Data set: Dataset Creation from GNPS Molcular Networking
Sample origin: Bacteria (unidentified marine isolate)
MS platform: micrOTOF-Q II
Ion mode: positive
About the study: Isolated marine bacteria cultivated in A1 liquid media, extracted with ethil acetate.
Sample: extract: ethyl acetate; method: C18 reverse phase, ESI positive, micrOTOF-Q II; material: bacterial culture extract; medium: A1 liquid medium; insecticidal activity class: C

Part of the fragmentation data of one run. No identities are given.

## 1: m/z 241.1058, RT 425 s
        mz  INTENSITY
   103.050          4
   111.051          3
   114.035          3
   115.053        100
   116.054         14
   117.082          3
   125.058          2
   126.049          4
   127.052         10
   128.051          8
   129.040          2
   130.062          5
   131.061          2
   140.050         14
   141.068          8
   142.057          5
   143.069          2
   145.056          3
   146.059          5
   153.057          4
   154.067         30
   155.069         14
   167.060          7
   168.060          3
   169.075          3
   173.105          2
   181.073          8
   195.090          2
   223.084         13

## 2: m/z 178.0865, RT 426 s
        mz  INTENSITY
    89.033         27
    91.048         10
    93.057          9
    94.064         11
   101.976          4
   102.040          4
   103.056         48
   104.047        100
   105.029         12
   105.080         17
   106.062         47
   107.052         17
   108.090          5
   109.084         11
   110.059          7
   114.944          4
   115.058         72
   116.049         33
   117.055         89
   118.058         49
   120.043         10
   121.069         11
   129.055         12
   130.058         65
   131.060         25
   132.071         45
   133.051         12
   149.043         14
   160.065         14
   161.078         26

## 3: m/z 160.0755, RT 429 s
        mz  INTENSITY
    49.903          4
    89.033         18
    91.050         24
    91.878          3
   102.042          3
   103.051         10
   104.043          5
   115.051          5
   116.052         12
   117.053         14
   118.061        100
   118.848          4
   130.054          5
   131.067          6
   144.043         15

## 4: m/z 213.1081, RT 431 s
        mz  INTENSITY
   113.038          3
   114.035          2
   115.053        100
   116.055         12
   140.049         17
   141.056          5
   142.063          3
   167.068          4
   195.095          6

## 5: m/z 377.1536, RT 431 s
        mz  INTENSITY
   107.051          1
   128.046          1
   216.083          3
   313.103          2
   317.134          4
   345.130         59
   346.134          9
   347.128          2
   359.133          3
   362.153          1
   375.130          2
   377.156        100

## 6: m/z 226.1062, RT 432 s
        mz  INTENSITY
    89.033         16
    91.049          2
   103.051          2
   105.059          3
   108.044          6
   109.041         36
   110.043          4
   115.052         11
   116.049        100
   117.059          9
   118.062          8
   127.049         79
   128.059          4
   130.065          7
   134.067          2
   144.044         37
   145.047          5

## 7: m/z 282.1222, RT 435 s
        mz  INTENSITY
    95.054         21
   103.050         16
   104.046         25
   105.075         23
   107.056         30
   109.068         21
   111.087         27
   113.029         20
   115.058         36
   121.032         31
   123.063         28
   124.096         26
   130.067         62
   137.089         26
   142.065         20
   143.059         28
   146.067         19
   148.071         22
   150.056         20
   158.072         26
   159.065         38
   167.088         16
   168.066         20
   180.088         19
   183.058         30
   236.112         17
   254.060         23
   263.078         23
   264.100         38
   264.190         14
   265.067         28
   265.241         21
   267.107         19
   278.158         22
   280.069         13
   282.120        100

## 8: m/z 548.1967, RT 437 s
        mz  INTENSITY
   130.066         99
   203.161         52
   215.184         66
   261.141         68
   271.042         54
   274.102         55
   279.123         89
   283.129         58
   284.101         93
   287.176         44
   288.118         94
   289.039         61
   290.100         55
   308.127         54
   346.134         51
   347.110         55
   359.068         68
   360.135         41
   374.693         46
   384.145         51
   388.157         69
   392.122         62
   398.130         44
   409.183         61
   439.123         73
   460.168         48
   464.065         52
   481.094         63
   510.142         49
   519.200         44
   520.228         39
   531.244         41
   532.266         54
   533.147         44
   545.178        100
   546.271         45

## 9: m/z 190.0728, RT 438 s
        mz  INTENSITY
    89.040          6
    90.035          3
    93.051          3
   100.026          4
   102.038         10
   103.051          5
   104.045         10
   106.045          5
   115.055        100
   116.060          6
   117.066          8
   118.053          6
   128.047          5
   130.059          4
   133.072          6
   142.063         20
   143.073         56
   144.073          7
   146.051         10
   172.091         10

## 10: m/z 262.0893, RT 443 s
        mz  INTENSITY
    86.054          4
    91.050         10
    93.062          3
    97.036          2
    98.044          6
   102.044          3
   103.052         61
   104.056          7
   105.061          5
   114.054         20
   118.056          3
   119.076          2
   120.079        100
   121.080          8
   126.039          5
   128.047          3
   130.065          3
   131.051          2
   143.070          3
   168.078          4
   170.068          4
   260.163          3

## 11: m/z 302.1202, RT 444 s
        mz  INTENSITY
   103.058          4
   106.065          4
   115.054          4
   116.053          3
   118.063          3
   120.085          5
   123.085          2
   125.067          2
   128.045          5
   129.047          4
   130.064         94
   131.068         14
   132.047          6
   140.042          4
   145.075         16
   146.079          3
   147.066          3
   157.077          3
   158.064         15
   167.060          7
   169.082          3
   254.138          4
   261.134          6
   262.122          3
   272.131          3
   282.123         41
   283.109        100
   284.107         22
   300.138         14

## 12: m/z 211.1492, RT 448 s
        mz  INTENSITY
    86.091          3
    96.048          2
    97.043          6
    98.055         27
    99.087          4
   107.053          4
   108.078          6
   109.080          7
   110.058         10
   112.029          6
   113.066          5
   114.090        100
   115.057         45
   116.064          4
   121.068          4
   125.070          5
   126.042          6
   127.084          9
   128.068          3
   129.074          3
   130.060          2
   137.068         12
   138.125         36
   139.130          3
   141.070         15
   153.068          9
   154.073         26
   155.078          8
   155.152          7
   165.070          2
   166.125          4
   183.156          3

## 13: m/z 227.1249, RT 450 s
        mz  INTENSITY
    89.033          4
    92.057          3
    96.037          3
    98.058          9
   102.042          7
   103.054         32
   104.049          9
   105.057          6
   108.041         19
   110.002          3
   110.075          3
   111.085          3
   112.019          2
   114.040          2
   115.054         92
   116.054          3
   116.976          2
   117.059         12
   118.061          5
   127.062          2
   128.060         11
   129.056          7
   130.062        100
   131.069         10
   133.072          4
   139.020          2
   140.063          3
   141.072          3
   142.053          3
   143.073          5
   152.073          3
   155.050          3
   168.096          4
   183.096          7

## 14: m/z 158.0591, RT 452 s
        mz  INTENSITY
    94.060         18
    97.887          2
    98.090         25
   102.040         22
   103.049         23
   104.055         21
   116.097          7
   130.061        100
   132.098         15

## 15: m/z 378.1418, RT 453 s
        mz  INTENSITY
   130.068         13
   133.059         15
   144.040         10
   147.065         11
   156.082         10
   171.069         10
   204.075         10
   249.071         12
   259.125         11
   271.084         10
   273.073         11
   274.103         13
   281.107         23
   284.108         15
   287.110         13
   290.114         13
   292.104         20
   300.120         10
   304.145         11
   306.156         12
   313.102         14
   314.132         11
   315.105         53
   317.121         14
   320.133         13
   332.141         35
   332.291         13
   337.147         10
   341.129         12
   343.095         26
   359.093         26
   360.131        100
   361.122         64
   362.153         20
   369.122         10
   376.167         55

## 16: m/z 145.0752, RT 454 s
        mz  INTENSITY
   102.032         20
   113.029        100
   118.074         28
   131.069         32

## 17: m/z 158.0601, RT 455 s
        mz  INTENSITY
    83.885         34
    91.047         32
    93.057         34
    94.057         30
    99.093         33
   102.041         92
   103.052        100
   104.060         31
   115.050         55
   116.102         65
   119.032         33
   128.047         32
   130.065         67
   158.056         33

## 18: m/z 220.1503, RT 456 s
        mz  INTENSITY
    94.059          3
    95.056          2
    98.055          7
   107.060         28
   108.070          3
   119.060          4
   120.068          7
   125.070          5
   126.066          3
   130.062          3
   133.070          2
   135.091        100
   136.095         11

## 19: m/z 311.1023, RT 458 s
        mz  INTENSITY
    91.055         10
    95.034         20
   102.085          8
   103.047         14
   106.070         18
   109.050          7
   114.035         13
   116.055          9
   118.074          8
   120.050         18
   121.072         10
   129.046          7
   130.065         33
   131.085          7
   134.058        100
   135.065         61
   136.067          9
   146.064          9
   148.044         13
   149.052         11
   162.052         15
   163.067         34
   164.072         12
   170.080          8
   264.084          9
   265.087          8
   274.052          8
   276.072          6
   291.105         31
   292.102         21
   293.096         12
   294.092         14
   295.118         14
   296.112          8
   299.112          8
   309.140         25

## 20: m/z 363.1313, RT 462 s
        mz  INTENSITY
    96.041         11
    97.043          1
   118.064          4
   130.064          1
   169.088          1
   361.176          1
   363.133        100

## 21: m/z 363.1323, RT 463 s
        mz  INTENSITY
    96.041         11
    97.045          1
   107.050          1
   115.050          1
   117.057          1
   118.063          3
   119.060          1
   130.068          1
   168.082          1
   169.074          1
   361.158          1
   363.134        100

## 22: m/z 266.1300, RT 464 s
        mz  INTENSITY
    95.061          1
    98.061          4
   103.052          4
   107.067          1
   109.117          1
   113.053          1
   115.053          3
   116.046          2
   117.060          6
   118.060          1
   119.030          2
   120.031          1
   122.061          1
   123.076          6
   124.077          2
   127.053          5
   128.052          4
   130.064          9
   131.087          1
   136.061          7
   139.037          1
   141.991          1
   145.061          1
   146.066          2
   148.068          1
   150.065          1
   150.176          1
   153.066          2
   154.066         29
   155.067          6
   160.016          1
   179.058          1
   181.075          8
   182.082          3
   264.096          1
   266.129        100

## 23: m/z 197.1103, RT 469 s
        mz  INTENSITY
    91.061          5
    96.046          6
    98.000          4
   100.074          6
   101.076          5
   102.047          7
   103.049          8
   104.047         10
   106.061          7
   109.099         13
   112.099          6
   113.038          5
   114.044         11
   115.052        100
   116.042          6
   118.035          4
   119.049          6
   124.102          5
   126.043          5
   127.047          9
   128.059         32
   129.065          9
   132.053         17
   136.078          5
   140.047         15
   143.072          5
   145.057          4
   147.068          5
   154.067         52
   155.068         34
   160.019          6
   179.049          5
   180.059          5
   181.073          6
   182.106          5
   197.110         30

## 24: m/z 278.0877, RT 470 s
        mz  INTENSITY
    91.049          2
    96.032          1
   107.053          1
   108.007          2
   115.056          3
   116.056          3
   117.059          2
   120.076          2
   121.064          1
   133.070          2
   134.079          2
   136.078          2
   144.082          2
   150.100          2
   155.054          1
   169.076          7
   170.079          2
   172.095          1
   179.057          1
   181.086          2
   246.123          2
   255.110          1
   260.089          1
   261.055          7
   262.062          2
   263.069          1
   264.144          2
   275.733          1
   276.113          9
   278.091        100

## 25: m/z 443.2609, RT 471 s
        mz  INTENSITY
   105.076         19
   113.041         21
   118.098         20
   130.066         43
   136.062         21
   147.086         22
   175.157         24
   186.047         23
   233.132         51
   267.117         23
   268.086         23
   269.105         24
   270.103         31
   271.071         66
   274.162         25
   281.076         23
   283.126         35
   284.114         22
   285.139         33
   286.124        100
   289.147         27
   291.089         22
   292.198         22
   295.120         24
   298.132         27
   299.110         43
   306.114         27
   339.161         27
   381.120         23
   385.197         28
   396.196         20
   398.314         23
   407.114         20
   424.145         38
   441.135         27
   441.277         21

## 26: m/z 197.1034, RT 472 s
        mz  INTENSITY
    85.007          5
    91.041          4
    94.062          2
    95.064          2
   102.046          3
   103.043          3
   104.040          3
   105.061          4
   106.059          7
   107.057          3
   108.045          3
   109.044          4
   109.104          9
   111.029          3
   113.019          4
   114.043         13
   115.053        100
   116.051         18
   127.050          8
   128.058         26
   129.043         11
   130.057         13
   133.068          3
   134.053          2
   140.050         20
   141.057          4
   147.099          2
   151.124          4
   154.063         38
   155.069         42
   162.047          4
   169.078          7
   181.075         19
   182.079         14
   183.115          4

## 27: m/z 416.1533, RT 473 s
        mz  INTENSITY
   108.062         13
   116.048         16
   130.062         22
   131.065         13
   138.024         12
   144.078         12
   158.078         13
   242.088         14
   246.125         12
   259.095         17
   269.091         11
   271.149         12
   272.121         21
   281.106         14
   282.171         12
   285.102         21
   286.130         23
   287.106         15
   290.115         11
   295.098         14
   301.123         13
   302.081         20
   311.092         12
   321.074         15
   325.146         14
   332.116         11
   335.103         13
   341.090         12
   356.152         12
   371.158         28
   397.192         16
   398.190         14
   399.166         49
   400.182         26
   414.162         31
   416.158        100

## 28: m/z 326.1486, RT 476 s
        mz  INTENSITY
    94.044          1
    95.057          2
    96.077          3
   103.050          1
   106.064          5
   108.044          1
   109.081          1
   110.061          1
   123.074          1
   124.070          4
   125.091          1
   130.064         10
   131.064          2
   134.060         29
   135.071          2
   140.070          4
   147.095          2
   148.096          2
   151.088          2
   152.027          9
   153.059          1
   166.006          1
   263.114          1
   265.114          1
   281.134          1
   282.118          1
   291.109          1
   295.169          1
   296.167          1
   306.124          1
   307.095          1
   308.131          6
   309.157          1
   310.148          1
   324.154          2
   326.149        100

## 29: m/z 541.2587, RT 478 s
        mz  INTENSITY
   102.089          1
   104.074          1
   130.067          3
   147.088          2
   180.080          1
   261.087          2
   262.091          1
   273.148          1
   284.138          1
   287.122          1
   292.100          2
   295.108          1
   299.124          1
   308.081          1
   321.145          3
   327.133          2
   333.121          3
   335.127          1
   365.153          3
   366.141          3
   367.161          4
   368.173          3
   369.158          2
   370.150         20
   371.153          3
   385.168          1
   388.055          1
   404.247          1
   425.130          1
   432.227          1
   475.220          1
   494.169          2
   496.233          1
   524.143          1
   524.310          2
   541.258        100

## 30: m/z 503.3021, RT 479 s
        mz  INTENSITY
    91.049          8
   115.074          8
   123.078          8
   130.062         19
   134.060         15
   144.040          9
   182.032          8
   225.083          9
   242.002          8
   271.100         10
   273.084          9
   278.143          9
   285.096         12
   291.228         10
   292.075         10
   313.105         14
   315.154          9
   322.157          8
   326.150        100
   327.141         68
   328.171          9
   329.152         23
   330.145         19
   331.139         20
   332.129         17
   333.125         33
   339.139         17
   345.131          9
   352.125          8
   392.159          8
   408.024          8
   438.192          9
   443.138          8
   487.174          9
   488.175         14
   501.169         26

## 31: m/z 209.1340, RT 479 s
        mz  INTENSITY
    92.047         18
    93.056          5
    94.060         13
    95.064          6
    97.054          7
    98.056         37
   104.060          6
   105.046         14
   106.049          7
   107.060         26
   109.068         14
   112.019          9
   114.089        100
   116.052          8
   117.055          8
   118.050          6
   120.039          6
   121.071          6
   122.078          7
   123.091          7
   124.072          6
   125.087          8
   130.072          8
   132.066          6
   134.109          7
   135.093          9
   136.014          6
   136.089          6
   137.084          5
   145.064         12
   146.081         12
   148.020          7
   149.124          6
   155.092          6
   163.115         13
   183.146         15

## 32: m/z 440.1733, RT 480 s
        mz  INTENSITY
    93.037          4
    97.007          8
    98.099          4
   122.072         29
   123.077         41
   126.067          4
   130.063         10
   133.092          5
   137.105          5
   169.074          4
   254.140          4
   265.111         94
   266.110         13
   267.116          7
   268.116          4
   273.117          6
   274.090          6
   278.111          5
   282.080          4
   284.113         13
   285.120          7
   287.077          5
   289.138         11
   290.115          9
   291.125         12
   299.113         14
   301.104          9
   314.107          5
   323.117         18
   334.130          4
   366.145          5
   422.167         19
   423.136          6
   424.167         15
   438.162         27
   440.171        100

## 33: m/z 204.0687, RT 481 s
        mz  INTENSITY
    89.032         37
    90.913          2
    91.045          5
    93.053          3
    95.069          7
    97.056          8
   102.041         12
   103.052         30
   104.053         18
   104.976          3
   105.066         13
   105.993          3
   107.063          5
   109.075          3
   115.050          5
   116.049        100
   117.048         10
   119.039         11
   120.040          7
   121.082         12
   129.041          8
   130.067         14
   131.061          9
   132.071          4
   133.042          7
   134.090         15
   134.985          3
   140.041          5
   145.070          8
   157.073         16
   159.097         10
   162.053         19
   163.116          8
   172.026          7
   177.107          4

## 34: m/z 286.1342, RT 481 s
        mz  INTENSITY
    91.075          4
    93.059          5
    99.017          4
   103.050          5
   104.047          6
   107.075          8
   108.085          5
   113.026          4
   115.056         13
   116.058          4
   117.053         18
   123.076         10
   125.102          4
   129.036          4
   130.075          5
   131.063          7
   140.040          7
   142.976          5
   143.074         55
   144.077          7
   154.061          4
   155.085          4
   156.075          6
   157.080          5
   167.071          4
   181.081          8
   255.073          4
   260.152          8
   266.142          4
   267.107        100
   268.108         79
   269.120         13
   270.114         13
   278.119          5
   284.085          8
   284.308          4

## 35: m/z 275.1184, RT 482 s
        mz  INTENSITY
    91.047          3
    97.042          4
    99.007          2
   100.071          6
   103.053          3
   104.048          6
   106.069          4
   107.046         10
   108.039          4
   115.051         25
   116.054          9
   117.059          5
   118.063          7
   120.059          3
   122.056          3
   128.062          6
   130.060          8
   142.063         12
   143.073         68
   144.071         15
   145.088          2
   146.064          3
   152.060          5
   153.051          3
   154.064          9
   156.077          3
   162.070          3
   182.088          3
   183.082          5
   219.048          3
   227.056          3
   238.160          3
   253.082          2
   260.090          2
   273.155          9
   275.119        100

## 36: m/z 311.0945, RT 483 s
        mz  INTENSITY
    98.000          2
   107.059          5
   108.064          2
   110.031          1
   116.049          1
   123.078          4
   124.021          1
   125.014          1
   130.063         10
   133.066          1
   134.070         35
   135.074          4
   144.046          2
   154.048          1
   158.060          2
   159.062          1
   166.044          4
   265.071          1
   266.056          1
   277.096          1
   278.104          2
   281.074          4
   282.074          1
   283.099          1
   293.076         14
   294.081          3
   295.076          1
   311.095        100

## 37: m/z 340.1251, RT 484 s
        mz  INTENSITY
    94.067          2
    96.074          4
   104.053          2
   105.064          2
   106.065         11
   107.063          3
   109.067          3
   116.052          3
   120.076          1
   123.073          3
   124.081          3
   125.073          2
   128.103          1
   130.068          3
   134.059         27
   135.061          3
   140.067          1
   143.070          2
   144.044          5
   145.045          1
   149.081          1
   152.071         12
   153.068          1
   157.075          1
   275.076          1
   288.127          1
   294.134          1
   296.155          1
   301.117          1
   306.092          2
   310.074          2
   319.046          1
   321.163          2
   322.135          3
   338.100          1
   340.126        100

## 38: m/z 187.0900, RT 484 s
        mz  INTENSITY
    89.032         15
    90.040         10
    91.036          8
    92.026         24
    99.000          7
   102.037          9
   103.042          7
   104.048         26
   105.030         20
   111.059         14
   112.017          7
   115.057        100
   116.049         66
   117.043         37
   118.070          9
   119.062          6
   120.037         38
   128.051         22
   129.048          7
   130.060         26
   131.073         15
   132.063          7
   134.054         27
   139.038          8
   140.053          7
   142.096          7
   143.066          6
   144.058         10
   145.055         10
   151.077         13
   156.086          5
   158.030          5
   159.102          6
   173.103          5
   185.080          8
   187.086         91

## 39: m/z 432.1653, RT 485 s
        mz  INTENSITY
    94.062          4
   111.044          4
   117.059          3
   121.073          2
   122.069          2
   124.114          2
   125.062          2
   130.065         14
   131.064          4
   143.078          3
   154.065          5
   158.063          2
   167.070          2
   248.103          6
   271.101          3
   274.094          2
   275.112          4
   276.102         26
   281.106          4
   284.065          6
   285.104          3
   294.105          2
   301.136          3
   303.122          3
   313.070          5
   314.084          3
   327.195          4
   376.125          2
   390.137          2
   397.093          3
   410.145          2
   412.120          2
   415.172          2
   430.180          3
   430.304          3
   432.171        100

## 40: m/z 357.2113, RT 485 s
        mz  INTENSITY
    93.072         11
    96.088         10
    99.044         84
   102.087         29
   108.097         20
   110.094         11
   115.037         68
   116.040         12
   117.091         10
   123.108         27
   126.031         10
   129.071         12
   130.069         22
   131.071         12
   145.047         14
   158.061         10
   159.070         29
   250.152        100
   251.152         17
   263.188         13
   275.113         15
   279.057         10
   285.117         14
   291.194         15
   292.174         11
   298.204         12
   299.118         11
   311.097         17
   324.212         47
   329.161         12
   338.106         16
   339.048         10
   339.151         15
   341.248         28
   342.238         17
   355.172         48
